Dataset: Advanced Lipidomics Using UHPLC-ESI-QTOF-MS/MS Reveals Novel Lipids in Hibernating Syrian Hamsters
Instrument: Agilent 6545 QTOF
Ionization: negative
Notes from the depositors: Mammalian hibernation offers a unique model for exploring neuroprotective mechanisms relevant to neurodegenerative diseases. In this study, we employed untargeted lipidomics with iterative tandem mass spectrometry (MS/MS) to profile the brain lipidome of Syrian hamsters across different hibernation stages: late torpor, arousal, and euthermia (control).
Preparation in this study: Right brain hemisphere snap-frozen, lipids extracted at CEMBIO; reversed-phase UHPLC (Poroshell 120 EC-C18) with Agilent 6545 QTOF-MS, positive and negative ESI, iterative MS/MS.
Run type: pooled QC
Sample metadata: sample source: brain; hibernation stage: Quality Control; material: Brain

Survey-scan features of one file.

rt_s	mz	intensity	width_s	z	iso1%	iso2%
50	158.976	1.2e3	10	-	-	-
50	245.074	1.2e3	5	-	-	-
50	230.064	1.1e3	6	-	-	-
50	376.219	1.0e3	9	-	-	-
50	329.233	9.4e2	4	-	-	-
50	313.115	8.7e2	9	-	-	-
50	286.100	8.5e2	6	-	-	-
50	115.920	7.8e2	8	-	-	-
51	165.040	5.3e3	9	-	-	-
51	353.232	2.6e3	5	1	25	-
51	216.048	1.4e3	9	-	-	-
51	231.060	1.0e3	7	-	-	-
51	130.051	9.5e2	4	-	-	-
51	130.944	8.8e2	8	-	-	-
51	349.202	8.8e2	5	-	-	-
51	229.143	8.0e2	3	-	-	-
51	375.218	1.9e3	7	-	-	-
51	367.212	1.4e3	6	1	31	-
51	177.092	1.3e3	2	-	-	-
51	219.102	1.3e3	2	-	-	-
51	307.141	1.2e3	2	-	-	-
52	168.103	9.6e2	3	-	-	-
52	167.043	9.4e2	9	-	-	-
52	192.989	8.0e2	9	-	-	-
52	359.222	3.6e3	9	1	38	-
52	368.059	2.2e3	3	-	-	-
52	195.051	1.5e3	8	-	-	-
52	214.144	1.4e3	3	-	-	-
52	192.026	1.1e3	8	-	-	-
52	187.133	9.1e2	5	-	-	-
52	265.146	8.2e2	9	-	-	-
53	138.019	5.6e3	3	1	12	-
53	283.068	1.2e3	2	-	-	-
53	233.052	9.6e2	9	-	-	-
53	221.154	8.9e2	4	-	-	-
53	293.175	4.6e3	3	1	19	-
53	165.978	3.3e3	2	-	-	-
53	351.217	2.6e3	4	1	31	-
54	183.102	9.1e2	12	-	-	-
54	168.042	1.4e3	17	-	-	-
54	211.134	1.2e3	3	-	-	-
55	239.128	8.4e2	8	-	-	-
55	213.055	4.3e3	6	-	-	-
55	409.108	2.9e3	3	-	-	-
55	259.022	2.6e3	40	-	-	-
56	333.207	1.3e3	7	-	-	-
56	131.082	1.3e3	14	-	-	-
56	152.033	1.1e3	4	-	-	-
56	197.060	9.4e2	3	-	-	-
56	131.035	9.2e2	5	-	-	-
56	167.108	9.0e2	4	-	-	-
56	381.228	7.8e2	4	-	-	-
56	317.081	1.2e3	3	1	22	-
57	173.104	2.0e3	24	-	-	-
57	143.108	1.1e3	4	-	-	-
57	514.324	1.4e3	15	1	38	-
57	215.051	1.1e3	2	-	-	-
58	311.222	1.4e3	5	-	-	-
58	357.206	1.2e3	3	-	-	-
59	255.197	1.1e3	4	-	-	-
59	335.222	4.3e3	4	1	21	-
59	277.182	1.9e3	5	-	-	-
60	361.238	9.4e2	6	-	-	-
60	313.238	8.7e2	9	-	-	-
60	337.237	8.6e2	13	-	-	-
60	265.157	5.8e3	2	-	-	-
60	157.123	5.1e3	3	1	15	-
60	154.062	4.6e3	19	-	-	-
60	249.149	8.3e2	3	-	-	-
61	537.343	8.1e2	27	1	38	-
62	145.098	1.5e3	26	-	-	-
62	255.107	8.5e2	18	-	-	-
63	269.212	1.5e3	12	-	-	-
64	236.015	8.3e2	31	-	-	-
65	102.974	8.0e2	14	-	-	-
65	271.228	9.6e2	6	-	-	-
66	298.931	1.0e3	24	-	-	-
67	171.139	5.0e3	3	1	16	-
68	161.006	2.6e3	34	-	-	-
68	341.211	2.3e3	7	1	28	-
68	325.217	1.1e3	7	-	-	-
69	194.082	7.8e2	6	-	-	-
69	289.087	3.2e3	3	-	-	-
70	227.101	8.7e2	27	-	-	-
70	293.212	1.8e3	5	1	24	-
71	317.211	4.6e3	3	1	23	-
71	301.217	1.5e3	3	-	-	-
71	401.239	1.1e3	4	-	-	-
72	295.227	3.9e3	11	-	-	-
72	219.138	9.7e2	4	-	-	-
72	283.228	8.0e2	10	-	-	-
75	265.147	4.2e3	4	1	17	-
76	320.231	6.4e3	4	1	16	-
76	297.243	6.0e3	4	1	26	-
76	297.153	1.1e3	10	-	-	-
76	293.180	8.2e2	3	-	-	-
77	185.155	1.9e3	4	-	-	-
77	243.196	8.0e2	4	-	-	-
77	321.241	1.2e3	7	-	-	-
77	169.972	8.2e2	24	-	-	-
78	208.097	1.9e3	2	-	-	-
78	345.242	1.5e3	3	-	-	-
79	335.222	1.3e3	3	1	26	-
81	495.380	1.1e3	3	-	-	-
82	313.238	1.5e3	8	-	-	-
83	216.978	1.2e3	43	-	-	-
83	160.010	1.1e3	4	-	-	-
86	309.173	1.7e3	4	-	-	-
86	317.212	6.3e3	3	1	23	-
87	347.259	2.6e3	4	1	30	-
87	311.168	4.3e3	9	1	18	-
87	415.271	1.3e3	4	1	39	-
89	116.972	8.8e2	5	-	-	-
89	341.212	5.1e3	3	1	30	-
89	301.217	9.2e2	3	-	-	-
90	250.144	1.9e3	3	-	-	-
90	353.201	1.2e3	3	-	-	-
91	271.228	8.7e2	4	-	-	-
92	343.227	4.6e3	4	1	28	-
92	455.291	9.2e2	3	-	-	-
99	590.249	1.8e3	4	1	41	-
99	362.291	1.0e3	4	-	-	-
99	182.970	1.0e3	13	-	-	-
100	619.288	3.9e3	3	1	34	-
101	225.185	3.7e3	5	1	21	-
102	544.267	1.0e3	4	1	39	-
103	433.316	2.2e3	7	1	32	-
103	555.272	2.6e3	4	1	38	-
103	441.202	1.8e3	3	1	28	-
103	384.254	8.8e2	4	-	-	-
104	431.301	4.2e3	4	1	24	-
104	297.243	2.0e3	12	1	26	-
104	282.957	2.2e3	70	-	-	-
104	293.178	2.0e3	4	-	-	-
104	410.237	1.4e3	3	1	32	-
105	325.275	8.5e2	3	-	-	-
106	531.272	1.2e3	3	1	35	-
106	226.164	1.1e3	42	-	-	-
107	213.186	3.0e3	4	1	19	-
107	485.139	8.3e2	11	-	-	-
107	271.227	1.1e3	4	-	-	-
108	360.254	1.5e3	4	-	-	-
109	542.288	7.8e2	3	-	-	-
110	123.969	2.7e3	94	-	-	-
111	200.954	9.9e2	28	-	-	-
115	431.301	2.5e3	4	-	-	-
115	446.963	1.1e3	61	-	-	-
115	295.228	1.2e3	6	-	-	-
115	433.317	1.2e3	4	-	-	-
117	178.973	9.6e2	24	-	-	-
118	552.330	2.4e3	5	1	31	-
118	388.284	2.0e3	3	-	-	-
118	410.986	8.3e2	20	-	-	-
118	471.251	8.1e2	5	-	-	-
119	124.966	2.0e3	99	-	-	-
119	342.264	4.6e3	4	1	26	-
120	251.201	3.7e3	4	1	19	-
120	364.960	1.2e3	64	-	-	-
120	431.301	3.4e3	4	1	28	-
121	602.346	1.1e3	3	1	34	-
122	571.289	2.7e3	4	1	28	-
122	239.201	1.9e3	4	-	-	-
122	433.316	1.3e3	4	-	-	-
122	688.284	8.2e2	4	-	-	-
122	298.247	7.9e2	9	-	-	-
123	450.262	2.2e3	4	1	33	-
123	606.281	1.4e3	4	-	-	-
124	297.243	3.2e3	11	-	-	-
125	496.268	1.1e3	4	1	25	-
125	708.348	1.0e3	4	-	-	-
126	167.975	2.4e3	135	-	-	-
126	102.965	1.8e3	111	-	-	-
127	582.281	1.7e3	4	1	37	-
129	217.003	2.9e3	105	-	-	-
129	170.969	8.2e2	8	-	-	-
130	483.271	7.8e2	3	-	-	-
130	368.280	2.8e3	4	1	32	-
130	644.236	1.8e3	4	1	36	-
130	632.275	1.3e3	4	1	40	-
130	684.348	1.2e3	4	1	43	-
130	748.221	1.0e3	4	-	-	-
130	1049.563	9.9e2	3	1	69	-
130	628.262	7.9e2	4	-	-	-
131	688.283	5.9e3	4	1	30	8
131	225.160	5.8e3	210	-	-	-
131	770.287	2.3e3	4	1	30	-
131	622.254	1.6e3	4	1	34	-
131	710.265	1.3e3	4	1	32	-
131	852.289	1.1e3	5	1	50	-
131	726.240	1.1e3	4	-	-	-
131	714.277	9.2e2	3	-	-	-
131	792.267	8.3e2	4	-	-	-
131	597.303	1.8e3	4	1	30	-
131	546.260	8.9e2	3	-	-	-
133	578.346	2.3e3	4	1	37	-
134	1006.009	1.5e3	87	-	-	-
134	388.252	1.4e3	3	1	40	-
134	522.283	6.0e3	5	1	28	-
134	101.967	2.6e3	128	-	-	-
134	544.265	1.3e3	5	1	29	-
